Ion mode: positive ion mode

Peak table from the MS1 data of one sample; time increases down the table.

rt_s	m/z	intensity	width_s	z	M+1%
237	785.587	4.0e3	12	-	-
238	760.582	1.6e4	23	-	-
240	780.547	3.4e3	7	-	-
240	249.915	2.3e3	3	-	-
242	806.558	2.4e3	2	-	-
243	282.903	3.2e3	6	-	-
243	810.594	2.3e3	7	-	-
243	282.907	3.4e3	21	-	-
243	249.918	2.4e3	2	-	-
244	762.605	2.6e3	2	-	-
244	366.139	2.5e3	15	-	-
245	788.618	2.6e3	6	-	-
245	512.197	2.9e3	20	-	-
246	427.266	6.6e3	3	1	23
247	948.819	3.5e3	2	-	-
247	787.606	2.9e3	6	-	-
248	296.118	4.5e3	2	-	-
248	299.111	7.3e3	3	-	-
248	808.596	3.6e3	3	-	-
248	780.554	3.4e3	9	-	-
248	808.579	3.1e3	14	1	57
249	782.563	4.7e3	5	1	52
249	989.878	3.9e3	3	-	-
249	987.590	3.8e3	3	-	-
249	780.544	3.1e3	3	-	-
249	830.411	2.6e3	2	-	-
249	991.116	3.9e3	4	-	-
249	989.587	2.9e3	3	-	-
249	784.578	2.3e3	8	-	-
249	989.996	4.3e3	3	-	-
249	177.955	2.4e3	3	-	-
249	806.567	2.4e3	3	-	-
250	990.875	3.9e3	2	-	-
250	857.288	2.7e3	3	-	-
251	993.349	2.5e3	2	-	-
252	213.147	3.1e3	3	-	-
252	760.582	5.6e3	33	-	-
252	487.155	2.5e3	2	-	-
253	357.137	3.5e3	5	-	-
253	266.174	3.3e3	2	-	-
254	226.178	2.6e3	2	-	-
254	239.969	8.0e3	4	-	-
254	274.968	2.4e3	8	-	-
255	307.179	6.6e3	3	1	20
255	786.594	3.8e3	2	-	-
255	249.918	2.5e3	6	-	-
256	314.135	5.4e3	3	-	-
256	147.040	2.4e3	3	-	-
256	356.077	2.8e3	3	-	-
256	479.141	1.8e4	3	1	19
256	247.244	1.6e4	3	-	-
256	292.073	3.1e3	2	-	-
257	929.127	7.9e3	5	-	-
257	290.074	6.5e3	4	-	-
257	282.907	3.4e3	3	-	-
257	439.161	2.7e3	2	-	-
257	929.312	6.3e3	5	-	-
257	851.866	5.7e3	3	-	-
258	202.216	7.0e3	3	-	-
259	353.230	5.5e3	3	-	-
259	165.045	4.2e3	107	-	-
259	369.194	2.7e3	3	-	-
259	147.035	2.4e3	13	-	-
260	786.596	2.5e3	4	-	-
260	199.184	1.2e4	3	-	-
260	282.903	3.7e3	6	-	-
261	423.235	2.6e3	12	-	-
261	262.236	8.0e3	3	-	-
261	115.962	2.6e3	32	-	-
262	274.965	2.6e3	28	-	-
263	239.969	8.6e3	3	1	21
263	219.899	3.3e3	3	-	-
263	761.593	3.1e3	8	-	-
264	245.138	7.3e3	4	-	-
264	244.229	2.9e3	2	-	-
264	257.975	4.8e3	8	-	-
264	163.074	4.2e3	3	-	-
264	323.083	3.0e3	3	-	-
264	226.215	2.7e3	3	-	-
264	249.918	2.4e3	8	-	-
265	786.600	2.4e3	5	-	-
265	210.186	3.2e3	3	-	-
267	256.954	3.3e3	40	-	-
267	416.353	2.6e3	3	-	-
267	187.055	2.6e3	55	-	-
268	282.907	3.9e3	11	-	-
268	627.540	2.7e3	4	1	56
268	216.950	3.6e3	187	-	-
269	177.952	2.9e3	93	-	-
271	316.056	1.2e4	2	-	-
271	318.878	1.0e4	1	-	-
271	273.955	8.0e3	49	-	-
271	231.907	7.2e3	108	-	-
271	927.340	3.8e3	4	-	-
271	192.137	2.8e3	4	-	-
272	927.222	4.0e3	4	-	-
272	927.470	3.1e3	4	-	-
272	249.918	2.5e3	10	-	-
272	181.122	2.9e3	3	-	-
272	353.144	2.5e3	3	-	-
